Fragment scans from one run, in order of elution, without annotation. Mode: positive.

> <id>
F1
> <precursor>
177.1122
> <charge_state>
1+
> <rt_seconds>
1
m/z  intensidad
61.0293  100
89.0604  54
107.0528  3
121.0289  3
149.0235  43
149.0444  3
167.0557  18
169.0347  9

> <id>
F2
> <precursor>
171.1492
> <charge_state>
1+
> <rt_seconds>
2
m/z  intensidad
55.0552  12
69.0706  6
72.0452  59
83.0862  16
89.0716  56
93.0297  2
103.1240  2
117.9612  2
171.1493  100

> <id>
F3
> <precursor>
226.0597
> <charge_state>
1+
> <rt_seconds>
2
m/z  intensidad
50.9475  4
54.0048  4
54.0547  4
91.0578  4
93.0547  4
207.9109  4
210.0131  5
210.0327  4
212.0100  22
226.0628  100

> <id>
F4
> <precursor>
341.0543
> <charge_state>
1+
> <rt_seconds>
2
m/z  intensidad
73.0477  32
91.0580  100
267.0001  3
268.9791  24
269.0054  2
285.0100  35
299.0625  2
303.0204  3
341.0545  41

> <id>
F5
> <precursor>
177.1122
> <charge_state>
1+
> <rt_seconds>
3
m/z  intensidad
61.0293  100
89.0603  49
121.0286  3
149.0235  43
149.0453  4
167.0555  13
169.0347  3

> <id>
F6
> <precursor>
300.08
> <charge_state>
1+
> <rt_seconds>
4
m/z  intensidad
73.0476  26
74.0472  10
91.0579  58
92.0573  12
93.0551  9
228.0423  8
268.9965  12
269.9971  100
284.0491  44
286.0280  79

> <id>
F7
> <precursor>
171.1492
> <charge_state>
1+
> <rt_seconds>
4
m/z  intensidad
55.0551  10
65.9463  4
65.9501  8
69.0705  3
72.0452  59
83.0862  15
89.0716  59
97.1018  1
154.2026  1
171.1493  100

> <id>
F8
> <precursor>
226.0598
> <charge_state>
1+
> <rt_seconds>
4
m/z  intensidad
66.0614  29
91.0580  5
92.0576  4
111.8667  3
189.9793  3
191.2165  3
210.0113  4
210.0309  7
212.0099  23
226.0629  100

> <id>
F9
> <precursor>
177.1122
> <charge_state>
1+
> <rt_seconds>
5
m/z  intensidad
61.0293  100
89.0604  47
121.0288  3
149.0235  43
149.0447  3
167.0555  19
169.0349  8

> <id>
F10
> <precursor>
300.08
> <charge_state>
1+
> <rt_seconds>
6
m/z  intensidad
73.0476  32
74.0472  9
91.0581  50
92.0575  9
93.0548  18
228.0411  11
268.9977  24
269.9968  100
284.0513  46
286.0290  68

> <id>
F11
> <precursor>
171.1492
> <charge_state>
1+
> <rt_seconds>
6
m/z  intensidad
55.0552  9
57.0708  2
69.0706  7
72.0452  51
83.0863  16
89.0716  65
153.1279  2
171.1494  100

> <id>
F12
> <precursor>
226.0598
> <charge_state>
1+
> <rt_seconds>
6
m/z  intensidad
72.9162  3
73.0474  3
91.0579  7
110.9619  3
212.0101  20
226.0628  100

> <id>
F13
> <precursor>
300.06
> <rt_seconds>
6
m/z  intensidad
66.0596  13
66.0634  31
73.0476  30
91.0582  49
92.0573  21
93.0549  21
269.9973  100
284.0492  39
286.0294  69
300.0609  88

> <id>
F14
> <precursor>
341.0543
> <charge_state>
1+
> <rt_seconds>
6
m/z  intensidad
73.0477  35
91.0581  100
268.9788  18
285.0104  29
299.0625  2
303.0209  4
324.9863  3
341.0540  40

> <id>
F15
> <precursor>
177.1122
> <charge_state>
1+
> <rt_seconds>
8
m/z  intensidad
61.0293  100
66.9325  2
66.9358  8
89.0603  56
121.0290  3
149.0236  44
167.0557  20
169.0346  4

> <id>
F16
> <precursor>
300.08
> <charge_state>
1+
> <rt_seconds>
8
m/z  intensidad
65.9500  46
73.0475  23
91.0580  53
92.0572  10
93.0547  12
267.9982  9
268.9970  9
269.9971  100
284.0505  45
286.0288  71

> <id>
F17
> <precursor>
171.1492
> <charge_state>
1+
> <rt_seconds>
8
m/z  intensidad
55.0551  12
69.0706  6
72.0452  50
83.0863  17
89.0716  55
93.0529  1
98.0965  1
107.0864  1
125.1326  1
171.1493  100

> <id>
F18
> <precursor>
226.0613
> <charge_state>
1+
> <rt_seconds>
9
m/z  intensidad
66.0618  32
73.0477  4
78.9062  3
91.0580  4
99.8755  4
210.0312  5
212.0094  27
212.8626  3
226.0629  100

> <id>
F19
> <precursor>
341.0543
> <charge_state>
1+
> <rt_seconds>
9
m/z  intensidad
73.0476  38
91.0580  100
268.9785  20
285.0101  30
299.0609  3
303.0214  3
324.9865  7
341.0546  39

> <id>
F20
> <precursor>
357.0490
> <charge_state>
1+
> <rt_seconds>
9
m/z  intensidad
67.9048  5
73.0477  45
81.9349  6
91.0580  100
220.8324  5
253.2199  6
287.0108  6
342.9951  11

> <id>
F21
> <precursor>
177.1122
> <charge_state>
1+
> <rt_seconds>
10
m/z  intensidad
61.0293  100
64.9962  2
66.9330  3
66.9364  9
89.0604  53
121.0287  2
149.0234  38
149.0446  8
167.0553  19
169.0348  10

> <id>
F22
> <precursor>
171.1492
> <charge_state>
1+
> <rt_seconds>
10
m/z  intensidad
55.0552  11
57.0707  1
69.0706  6
72.0452  58
82.9459  1
83.0862  16
89.0716  53
171.1494  100

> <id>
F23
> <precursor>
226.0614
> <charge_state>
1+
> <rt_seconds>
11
m/z  intensidad
75.0445  4
91.0580  5
117.8950  3
125.1013  4
210.0117  4
210.0299  4
212.0085  25
226.0629  100

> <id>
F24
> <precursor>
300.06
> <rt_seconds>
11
m/z  intensidad
66.0607  20
73.0474  22
91.0580  41
93.0546  19
228.0430  8
268.9973  19
269.9968  100
284.0528  28
286.0281  60
300.0613  56

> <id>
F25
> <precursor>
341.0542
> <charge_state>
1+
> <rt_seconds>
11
m/z  intensidad
73.0477  47
79.0217  3
91.0580  100
268.9794  19
285.0100  33
299.0615  2
324.9871  4
341.0548  43

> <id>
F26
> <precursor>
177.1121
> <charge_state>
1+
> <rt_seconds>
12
m/z  intensidad
61.0293  100
89.0604  53
107.0530  3
121.0289  3
149.0234  40
149.0448  4
167.0554  19
169.0347  9

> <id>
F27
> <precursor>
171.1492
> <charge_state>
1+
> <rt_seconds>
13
m/z  intensidad
53.9400  15
55.0551  10
72.0452  56
83.0863  14
89.0716  58
103.9400  7
121.9505  8
126.9558  20
144.9663  16
171.1494  100

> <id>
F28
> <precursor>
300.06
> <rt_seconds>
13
m/z  intensidad
66.0622  8
66.0660  14
73.0475  14
74.0470  4
91.0581  20
267.9990  24
269.9972  35
284.0294  12
286.0283  17
300.0623  100

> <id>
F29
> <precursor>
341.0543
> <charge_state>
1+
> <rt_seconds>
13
m/z  intensidad
66.9474  14
73.0476  42
73.8969  4
91.0580  100
268.9782  20
285.0093  33
304.2226  4
341.0555  51

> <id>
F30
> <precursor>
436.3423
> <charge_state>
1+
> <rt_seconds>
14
m/z  intensidad
57.0707  17
71.0863  16
113.1331  4
149.0234  100
167.0343  7
172.0067  4
279.1579  7
391.2840  34

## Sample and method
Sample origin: Epicoccum nigrum
Acquired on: Q Exactive Plus
Study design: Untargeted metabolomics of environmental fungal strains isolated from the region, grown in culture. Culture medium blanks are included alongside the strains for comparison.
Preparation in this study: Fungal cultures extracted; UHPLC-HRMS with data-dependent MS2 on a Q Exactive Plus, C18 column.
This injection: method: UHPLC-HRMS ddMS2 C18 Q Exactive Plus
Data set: environmental fungi dataset 01
